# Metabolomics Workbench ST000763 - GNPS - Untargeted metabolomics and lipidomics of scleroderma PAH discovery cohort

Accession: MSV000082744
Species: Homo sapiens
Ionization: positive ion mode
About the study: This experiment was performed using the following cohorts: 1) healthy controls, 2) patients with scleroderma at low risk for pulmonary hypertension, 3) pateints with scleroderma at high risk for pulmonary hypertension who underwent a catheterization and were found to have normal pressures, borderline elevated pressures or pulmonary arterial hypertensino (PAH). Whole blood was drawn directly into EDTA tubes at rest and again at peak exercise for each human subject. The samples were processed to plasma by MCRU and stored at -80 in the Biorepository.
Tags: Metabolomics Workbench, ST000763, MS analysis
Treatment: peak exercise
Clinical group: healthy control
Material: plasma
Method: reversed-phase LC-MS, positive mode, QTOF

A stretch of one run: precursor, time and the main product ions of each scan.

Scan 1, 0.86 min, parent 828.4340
ProductMz: 119.0859 263.1279 397.2012 414.2281 415.2125 432.2398 437.1942 438.1982 460.2707 828.4334
rel_int: 13 15 99 100 28 15 4 4 5 35

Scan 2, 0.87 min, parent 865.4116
ProductMz: 433.1838 434.1844 437.1933 450.2101 451.1503 451.2085 453.1681 865.4136
rel_int: 3 3 47 2 7 100 16 44

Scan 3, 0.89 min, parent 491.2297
ProductMz: 59.0616 119.0822 146.9809 211.0941 211.1590 337.0061 414.2025 429.1805 431.1417 435.1970 437.3416 456.2436 473.3600 491.2318
rel_int: 11 3 2 4 2 4 4 4 7 3 2 9 16 100

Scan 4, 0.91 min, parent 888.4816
ProductMz: 119.0870 161.1329 261.1129 263.1262 323.1836 397.2014 415.2143 432.2416 439.2463 456.2742 457.2598 473.2598 474.2816 888.4851
rel_int: 16 5 23 25 5 8 27 10 85 6 36 6 100 78

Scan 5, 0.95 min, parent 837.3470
ProductMz: 421.1920 422.2067 423.1599 423.2123 437.1937 438.2013 439.2047 451.1628 452.2088 453.1680 455.1692 495.1938 495.2158
rel_int: 6 12 89 13 21 14 11 2 4 100 2 3 5

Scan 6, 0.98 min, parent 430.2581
ProductMz: 88.1132 119.0867 133.0651 133.1011 199.1114 251.1273 279.1266 357.1386 370.1949 385.2044 395.1839 395.3111 413.1961 430.2577
rel_int: 52 6 54 4 4 46 14 4 4 10 5 4 33 100

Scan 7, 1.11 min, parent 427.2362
ProductMz: 59.0630 88.1142 89.1135 115.0849 119.0866 133.0610 160.1186 187.1160 219.1761 266.1497 344.9763 391.2946 395.1816 427.2401
rel_int: 21 11 6 2 13 11 2 4 3 3 4 3 6 100

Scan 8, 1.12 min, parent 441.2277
ProductMz: 59.0643 88.1163 89.0617 119.0840 133.0673 274.1538 283.1785 284.1787 377.3406 405.3323 423.3307 424.2493 424.3289 441.2324
rel_int: 13 8 8 21 13 23 14 14 15 21 13 11 64 100

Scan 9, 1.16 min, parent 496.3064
ProductMz: 83.0876 100.1130 104.1085 119.0867 184.0736 185.0759 186.0759 263.1283 283.1738 397.2023 455.1317 461.3572 478.3188 479.3750
rel_int: 7 100 8 12 31 15 8 21 9 46 8 18 18 10

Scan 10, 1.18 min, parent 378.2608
ProductMz: 83.0841 88.1132 100.1115 129.0125 179.1150 185.0788 256.9694 257.9702 279.0907 295.1810 336.2009 361.2242 361.3033 378.2659
rel_int: 12 22 100 11 9 11 11 14 28 16 7 23 14 98

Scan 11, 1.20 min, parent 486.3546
ProductMz: 88.1131 391.3717 399.2450 405.3624 405.3805 415.3605 433.3668 451.2466 451.2961 451.3774 469.2632 469.3721 469.3933 486.3551
rel_int: 45 4 5 5 6 20 13 3 3 16 5 10 5 100

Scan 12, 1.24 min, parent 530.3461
ProductMz: 88.1134 263.2360 281.2365 281.2493 299.2582 317.2673 389.2691 425.2227 459.3938 479.1984 497.2036 513.4173 520.3458 530.3454
rel_int: 28 2 2 8 2 8 14 2 2 3 1 3 2 100

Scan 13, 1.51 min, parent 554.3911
ProductMz: 104.1079 184.0734 478.3293 496.3393 554.3934
rel_int: 3 15 8 100 14

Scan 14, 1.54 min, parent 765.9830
ProductMz: 459.2487 518.3210 519.3247 765.9874
rel_int: 24 100 2 28

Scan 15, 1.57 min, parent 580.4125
ProductMz: 184.0731 496.3420 497.3415 504.3442 522.3536 531.2703 563.3379 580.4066
rel_int: 33 2 3 4 100 5 5 14

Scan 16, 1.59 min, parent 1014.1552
ProductMz: 104.1070 459.2479 460.2536 518.3207 519.3260 1014.1528
rel_int: 2 27 6 100 36 78

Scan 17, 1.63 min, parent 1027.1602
ProductMz: 459.2470 459.2682 460.2484 485.2643 496.3344 518.3231 519.3290 544.3386 545.3456 997.6630 1013.6540 1014.6566 1023.8627 1027.1620
rel_int: 6 1 2 2 2 38 13 12 5 1 45 42 1 100

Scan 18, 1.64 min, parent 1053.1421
ProductMz: 104.1080 459.2487 496.3410 518.3221 519.3258 544.3389 545.3366 1013.6447 1014.6766 1021.6429 1022.1373 1039.6693 1040.6816 1053.1371
rel_int: 2 4 5 29 4 8 2 3 2 3 8 5 6 100

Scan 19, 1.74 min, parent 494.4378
ProductMz: 86.0979 87.1047 88.1136 163.0137 165.0204 184.0754 229.0006 379.1059 435.1682 435.2784 477.1749 477.2177 477.2859 494.4431
rel_int: 3 3 36 2 2 2 5 2 6 7 2 8 3 100

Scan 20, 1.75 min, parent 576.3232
ProductMz: 100.1136 104.1080 183.0414 184.0725 229.0051 379.1145 435.1742 477.2164 502.3311 515.1697 520.3434 559.2880 559.3184 576.3171
rel_int: 9 4 7 8 22 7 55 75 8 4 43 9 7 100

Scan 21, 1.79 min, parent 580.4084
ProductMz: 104.1077 184.0736 504.3458 522.3557 580.4066
rel_int: 2 11 6 100 14

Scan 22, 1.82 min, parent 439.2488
ProductMz: 107.0868 119.0857 133.0670 135.0800 159.1165 161.1345 207.1012 263.1249 305.1770 319.1939 327.2906 379.2129 421.2722 439.2478
rel_int: 3 3 5 8 3 4 7 8 7 59 9 10 5 100

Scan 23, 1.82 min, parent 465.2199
ProductMz: 119.0865 167.0647 197.0700 213.0533 220.1234 223.1495 235.1486 237.1649 259.0135 281.1111 313.1378 331.1477 430.3393 465.2189
rel_int: 7 5 9 4 26 11 100 25 5 7 11 45 4 40

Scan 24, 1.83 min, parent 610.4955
ProductMz: 184.0725 279.2321 389.3421 435.3475 510.3619 511.3573 522.3569 523.3548 539.4459 548.2981 557.4551 575.4662 593.4753 610.4964
rel_int: 8 13 8 13 13 12 10 38 8 19 43 100 73 44

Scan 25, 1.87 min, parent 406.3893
ProductMz: 88.1132 281.0449 365.1598 388.3351 389.3618 406.3889
rel_int: 100 3 3 5 3 68

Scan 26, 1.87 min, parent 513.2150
ProductMz: 184.0730 186.0796 457.1524 495.3539 513.2141
rel_int: 2 2 100 2 42

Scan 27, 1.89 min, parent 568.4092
ProductMz: 104.1076 184.0735 492.3451 510.3544 568.4041
rel_int: 2 12 7 100 17

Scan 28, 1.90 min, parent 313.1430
ProductMz: 59.0647 91.0557 149.0232 183.1040 205.0845 220.1292 235.1519 313.1424
rel_int: 3 71 100 6 38 4 13 37

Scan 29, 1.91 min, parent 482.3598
ProductMz: 86.0970 89.0611 104.1074 124.9994 133.0860 177.1122 184.0724 195.1226 235.1470 239.1478 283.1750 331.1464 465.2214 465.3763
rel_int: 2 12 20 3 22 12 9 2 4 3 100 3 3 30

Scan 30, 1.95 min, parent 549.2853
ProductMz: 59.0630 104.1086 119.0854 120.0890 133.0645 184.0730 398.2061 412.1834 435.1648 437.1909 490.2417 531.3643 532.2751 549.2918
rel_int: 9 2 8 3 2 5 3 2 2 2 4 3 42 100

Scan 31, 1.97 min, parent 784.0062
ProductMz: 104.1080 184.0686 473.2625 492.3453 510.3567 529.3298 529.8478 532.3353 621.1375 724.1922 724.2227 767.2612 767.2952 784.0004
rel_int: 3 1 3 1 3 5 2 7 2 1 1 2 11 100

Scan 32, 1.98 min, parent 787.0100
ProductMz: 104.1065 473.2613 510.3519 532.3339 533.3392 787.0119
rel_int: 2 21 2 100 4 22

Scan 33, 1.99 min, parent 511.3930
ProductMz: 86.0983 104.1081 105.1113 125.0000 184.0737 185.0765 258.1104 327.2886 328.2936 434.2737 455.1352 493.3472 509.7292
rel_int: 4 22 6 7 100 30 2 2 7 3 16 61 2

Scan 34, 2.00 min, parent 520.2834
ProductMz: 171.1167 227.0456 257.0568 283.1090 313.1198 369.1858 447.1930 503.2563 520.2805
rel_int: 2 3 3 3 24 5 40 100 18

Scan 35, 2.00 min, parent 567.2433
ProductMz: 59.0640 466.1815 507.3383 509.3945 525.2200 526.2391 531.4478 532.4443 533.3409 549.3201 549.3957 549.4495 550.4506 567.2392
rel_int: 13 6 6 3 2 12 9 3 2 5 2 5 2 100

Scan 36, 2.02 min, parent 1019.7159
ProductMz: 104.1094 184.0798 510.3527 511.1936 511.2100 511.3592 531.1608 531.3864 532.2626 532.3489 553.2582 1019.7018
rel_int: 1 1 11 1 2 2 2 19 1 1 1 100

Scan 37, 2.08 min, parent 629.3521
ProductMz: 58.0689 97.0781 99.0932 141.1361 295.2280 495.1559 495.1719 500.2198 509.2950 547.3505 547.3715 576.4639 612.4735 629.3533
rel_int: 4 4 26 5 4 6 5 7 5 4 4 5 4 100

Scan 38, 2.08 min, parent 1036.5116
ProductMz: 119.0862 307.1161 397.2006 411.1807 531.2730 548.2999 1036.5046
rel_int: 4 2 7 3 100 48 39

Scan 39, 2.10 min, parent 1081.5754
ProductMz: 119.0862 397.2023 398.2036 399.2036 531.2711 532.2772 533.2803 534.2820 548.3001 549.3032 550.3061 551.3094 593.1965 1081.5736
rel_int: 4 4 5 3 35 82 79 36 14 35 35 14 3 100

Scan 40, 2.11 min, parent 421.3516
ProductMz: 88.1143 89.0636 133.0865 177.1126 239.1478 256.9965 314.0001 338.1940 361.2045 361.2231 379.2341 403.3064 403.3576 403.3675
rel_int: 15 19 23 18 100 5 14 6 6 18 12 5 5 9

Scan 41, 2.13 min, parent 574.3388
ProductMz: 88.1138 119.0858 184.0743 281.0741 405.2082 421.2032 454.1841 487.2376 514.2184 533.1690 539.2878 556.3994 557.2899 574.3386
rel_int: 13 6 3 4 3 5 5 14 3 8 4 3 20 100

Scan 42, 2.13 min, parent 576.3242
ProductMz: 88.1140 119.0863 133.0656 235.1483 263.1275 307.1171 397.2000 411.1796 531.2739 576.3252
rel_int: 23 21 5 1 9 3 9 4 52 100

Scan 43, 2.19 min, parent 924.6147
ProductMz: 195.1237 377.3257 394.3525 531.2689 546.3521 864.5887 924.6104
rel_int: 27 57 100 5 3 4 23

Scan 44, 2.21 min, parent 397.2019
ProductMz: 119.0866 295.1944 295.2540 296.1992 314.1948 315.1632 337.2238 355.2166 356.1878 356.2192 356.2509 380.3266 397.2039
rel_int: 8 40 5 100 2 12 8 3 4 14 5 6 24

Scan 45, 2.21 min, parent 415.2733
ProductMz: 119.0867 295.1948 313.2064 355.2146 355.2507
rel_int: 4 100 3 21 5

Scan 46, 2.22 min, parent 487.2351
ProductMz: 146.9811 149.0325 151.0545 217.1004 219.0526 235.1113 281.0709 341.3017 390.0782 405.2026 427.2520 430.0865 446.1234 487.2357
rel_int: 3 2 3 10 3 19 17 4 3 2 7 6 12 100

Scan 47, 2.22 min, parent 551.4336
ProductMz: 119.0861 120.0894 184.0735 237.1655 238.1695 295.1941 313.2048 414.1987 436.1807 534.2888 551.4321
rel_int: 9 4 2 3 3 100 3 3 2 46 91

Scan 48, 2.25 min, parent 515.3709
ProductMz: 247.1664 265.1770 273.1812 291.1964 411.1722 434.4089 444.3929 455.2132 455.2864 459.1696 462.3954 480.4146 498.4188 515.3680
rel_int: 13 17 10 7 2 3 1 1 1 2 2 3 4 100

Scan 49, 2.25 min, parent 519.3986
ProductMz: 239.1607 295.1907 321.2371 434.1561 455.3948 459.2000 459.2811 460.2515 460.2727 501.3839 501.4013 502.2220 502.3936 519.4007
rel_int: 4 2 2 2 1 8 1 3 2 2 2 3 4 100

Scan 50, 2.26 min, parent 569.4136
ProductMz: 219.1742 301.2082 355.2771 465.2433 466.2365 468.1581 509.1898 511.3498 524.3701 525.3715 533.4528 534.4614 551.4662 569.4161
rel_int: 4 2 5 6 14 2 3 6 20 6 3 5 11 100

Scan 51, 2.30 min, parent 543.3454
ProductMz: 104.1080 329.2080 330.2059 341.3091 447.2121 459.2239 472.4317 490.4425 503.2376 506.2869 506.3578 513.8123 526.4310 543.3434
rel_int: 7 3 2 3 2 3 2 2 1 3 10 3 1 100

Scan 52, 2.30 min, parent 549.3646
ProductMz: 119.0857 120.0889 133.0648 134.0684 263.1265 264.1308 307.1196 397.2009 398.2042 412.1829 489.2819 490.2901 532.2782 549.3602
rel_int: 21 8 6 2 4 5 2 3 9 5 3 8 100 26

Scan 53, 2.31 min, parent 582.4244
ProductMz: 104.1080 184.0738 506.3610 524.3711 582.4244
rel_int: 2 10 7 100 15

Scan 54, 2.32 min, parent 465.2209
ProductMz: 131.0855 147.0774 149.0527 197.0745 220.1229 223.1481 225.0614 235.1483 237.1650 281.1075 299.1242 313.1347 331.1465 345.2117
rel_int: 3 5 3 5 29 18 7 89 19 7 5 13 100 5

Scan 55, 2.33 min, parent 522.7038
ProductMz: 59.0639 88.1144 184.0733 469.4043 487.4105 504.3964 504.4265 505.4255
rel_int: 21 50 85 19 20 100 60 20

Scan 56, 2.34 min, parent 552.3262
ProductMz: 88.1132 184.0730 235.1560 313.1350 331.1428 449.2560 455.1316 496.3258 506.3700 510.3334 511.1927 535.2880 535.3805 552.3209
rel_int: 22 3 1 1 6 4 2 1 1 2 3 7 1 100

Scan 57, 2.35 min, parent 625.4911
ProductMz: 104.1076 184.0715 506.3560 524.3682 525.3741 526.3783 563.3214 625.4943
rel_int: 3 7 5 100 6 4 4 28

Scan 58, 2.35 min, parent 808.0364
ProductMz: 487.2779 546.3521 547.3492 808.0323
rel_int: 17 100 3 26

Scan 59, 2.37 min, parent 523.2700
ProductMz: 59.0634 184.0691 185.0744 235.1456 327.2029 331.1482 347.3015 403.2130 463.2639 469.3997 487.4106 505.4240 506.3590 523.2719
rel_int: 12 3 2 2 2 2 2 20 2 2 3 10 3 100

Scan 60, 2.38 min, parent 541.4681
ProductMz: 89.0610 90.0641 133.0859 134.0891 177.1113 178.1153 221.1376 239.1484 283.1756 284.1770 327.2010 328.2047 524.4243 539.7228
rel_int: 18 3 37 10 16 6 4 4 4 3 100 97 38 3

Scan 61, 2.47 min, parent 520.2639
ProductMz: 147.0204 175.0163 240.1686 241.0574 321.0291 377.0913 433.1544 447.1657 459.2161 485.3921 502.3383 503.2337 503.4156 520.2635
rel_int: 7 3 3 3 26 87 42 3 5 4 3 100 6 41

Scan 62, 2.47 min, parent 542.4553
ProductMz: 133.0875 177.1084 297.1664 327.1959 328.2065 329.2072 438.1968 471.4114 489.4327 507.3285 507.4410 525.4183 525.4446 542.4545
rel_int: 4 3 5 10 13 13 4 4 11 6 14 9 15 100

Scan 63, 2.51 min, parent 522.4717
ProductMz: 88.1132 104.1067 184.0750 379.1025 435.1657 449.1354 487.4245 504.3403 505.2114 505.2422 505.2604 505.4131 505.4504 522.4733
rel_int: 34 1 5 2 1 1 1 2 2 2 2 2 1 100

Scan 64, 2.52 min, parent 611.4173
ProductMz: 219.1783 262.2199 277.2224 279.2351 280.2411 422.3776 524.3410 524.3710 548.4802 558.4564 575.4524 576.4783 594.4800 611.4141
rel_int: 4 2 2 9 8 2 3 9 3 8 3 16 22 100

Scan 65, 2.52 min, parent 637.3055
ProductMz: 337.0237 393.0860 469.1176 525.1791 581.2404 637.3023
rel_int: 8 9 7 24 64 100

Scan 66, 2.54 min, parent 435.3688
ProductMz: 89.0580 133.0875 165.0222 177.1095 183.0407 229.0201 239.1506 352.2015 352.2165 375.2227 375.2390 399.3261 417.3434 435.3653
rel_int: 17 29 9 6 12 8 69 9 18 7 25 26 13 100

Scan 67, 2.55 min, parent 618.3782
ProductMz: 88.1132 119.0858 339.2471 531.2709 618.3787
rel_int: 39 1 1 5 100

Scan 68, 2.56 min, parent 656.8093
ProductMz: 525.1798 526.1848 527.1835 581.2431 582.2464 583.2505 584.2526 637.3073 638.3107 639.3124 640.3111 648.2939 654.3298 656.8100
rel_int: 7 3 8 31 10 37 7 98 7 100 29 3 14 37

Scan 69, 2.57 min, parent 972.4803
ProductMz: 525.1791 581.2426 637.3052 638.3110 654.3323 655.3356 972.4833
rel_int: 3 16 100 9 34 2 24

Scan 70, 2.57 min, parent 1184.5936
ProductMz: 119.0859 397.2007 411.1792 531.2751 548.3013 637.3059 1184.5996
rel_int: 3 6 3 100 14 5 41

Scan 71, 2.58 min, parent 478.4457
ProductMz: 88.0750 88.1131 443.3559 478.4463
rel_int: 2 74 2 100

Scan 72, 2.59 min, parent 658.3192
ProductMz: 528.1914 529.1896 581.2429 582.2476 583.2429 584.2463 585.2514 637.2949 638.3133 639.3115 640.3127 641.3157
rel_int: 3 4 2 7 5 9 25 6 9 10 8 100

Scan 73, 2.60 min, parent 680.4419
ProductMz: 124.9950 184.0757 309.2233 495.4091 579.4421 582.2365 621.3122 638.3005 639.3170 644.3220 650.3285 662.4178 663.4577 680.4495
rel_int: 3 36 5 8 12 6 5 13 21 5 14 10 24 100

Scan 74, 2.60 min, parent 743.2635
ProductMz: 659.2863 660.2882 661.2802 661.3036 683.2928 683.4468 699.2748 702.2114 743.2650
rel_int: 9 3 4 4 2 3 100 4 14

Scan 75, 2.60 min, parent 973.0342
ProductMz: 525.1809 581.2420 582.2459 637.3039 638.3090 639.3116 654.3312 655.3346
rel_int: 3 19 9 100 62 5 35 19

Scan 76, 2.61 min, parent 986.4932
ProductMz: 581.2396 582.2310 637.3019 638.2965 654.3342 659.2830 660.2852 675.2600 676.2626 677.2501 682.3593 683.3522 945.4987 986.4954
rel_int: 11 2 98 3 25 18 17 10 11 4 100 2 7 44

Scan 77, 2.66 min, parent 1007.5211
ProductMz: 88.1125 369.2969 370.3015 371.3025 581.2445 637.3057 638.3064 654.3301 659.2830 724.4096 736.2799 737.2738 887.6813 947.5135
rel_int: 5 85 88 32 11 100 10 24 7 89 4 7 6 51

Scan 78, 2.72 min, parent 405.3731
ProductMz: 59.0638 88.1147 102.1294 149.0245 180.0796 222.1243 320.2437 322.1826 322.2249 345.1715 359.3121 387.3210 388.2029 405.3701
rel_int: 27 2 4 2 2 2 2 4 3 2 3 3 1 100

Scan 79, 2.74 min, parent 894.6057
ProductMz: 151.0959 347.3158 364.3407 397.1976 433.1528 531.2712 548.2931 553.2418 553.2576 554.2629 832.4139 833.6345 834.3763 894.6059
rel_int: 34 48 100 3 4 16 7 4 11 3 4 2 4 29

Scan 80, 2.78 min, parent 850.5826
ProductMz: 119.0859 133.0646 263.1308 303.2883 307.1162 320.3132 397.1992 411.1842 531.2756 548.3009 553.2601 554.2592 659.2817 850.5745
rel_int: 6 3 3 8 3 4 11 7 100 13 3 3 6 29

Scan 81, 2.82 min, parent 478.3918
ProductMz: 88.1132 443.3571 478.3871
rel_int: 100 2 84

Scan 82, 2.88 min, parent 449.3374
ProductMz: 59.0630 88.1131 102.1303 209.1568 306.2148 337.2329 366.1302 366.2155 366.2419 407.2306 413.3313 414.2914 431.3524 431.4102
rel_int: 100 4 4 2 2 2 2 6 3 3 3 9 11 3

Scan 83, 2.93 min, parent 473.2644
ProductMz: 59.0620 88.1136 301.1449 353.2026 413.2672 473.2676
rel_int: 17 79 3 2 25 100

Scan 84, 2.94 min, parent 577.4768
ProductMz: 119.0857 120.0891 133.0652 263.1296 264.1291 307.1204 397.2029 398.2080 411.1732 412.1830 531.2745 532.2761 559.4741 577.4804
rel_int: 20 7 5 5 5 3 4 9 2 5 9 100 8 10

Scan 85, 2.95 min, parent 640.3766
ProductMz: 88.1123 102.1293 279.2265 325.2264 463.3741 543.0855 595.4886 599.1402 605.4980 605.5222 622.4485 623.5139 623.5380 640.3791
rel_int: 7 17 9 10 6 11 7 9 16 18 13 21 13 100

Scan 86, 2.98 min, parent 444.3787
ProductMz: 59.0632 88.1149 185.1174 315.1851 371.1803 381.3702 395.3326 408.3847 409.3573 409.3747 427.2445 427.2991 427.3716 444.3781
rel_int: 32 3 4 5 3 8 3 4 9 4 4 6 7 100

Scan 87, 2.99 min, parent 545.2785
ProductMz: 165.0301 183.0412 229.0022 379.1063 435.1693 545.2763
rel_int: 4 15 31 10 100 53

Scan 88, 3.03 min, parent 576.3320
ProductMz: 119.0854 133.0663 235.1509 263.1293 307.1169 397.2055 411.1768 531.2715 558.4509 576.3343
rel_int: 23 4 2 10 4 10 4 100 3 61

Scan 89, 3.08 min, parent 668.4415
ProductMz: 59.0635 309.2102 310.2138 323.2255 324.2284 383.2466 384.2515 569.3876 607.5024 608.4988 651.3137 651.3445 651.3854 668.4382
rel_int: 7 14 12 26 21 3 3 1 3 44 3 2 1 100

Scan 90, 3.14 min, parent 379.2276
ProductMz: 127.0864 140.0445 219.1256 226.0751 278.1642 296.1667 298.0063 334.1643 336.1927 337.1976 338.1273 338.2000 356.2160 361.3528
rel_int: 5 4 3 3 3 4 3 5 4 7 3 100 7 8

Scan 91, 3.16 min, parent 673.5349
ProductMz: 329.2428 367.2816 389.2643 613.5000 673.5336
rel_int: 100 19 5 3 67
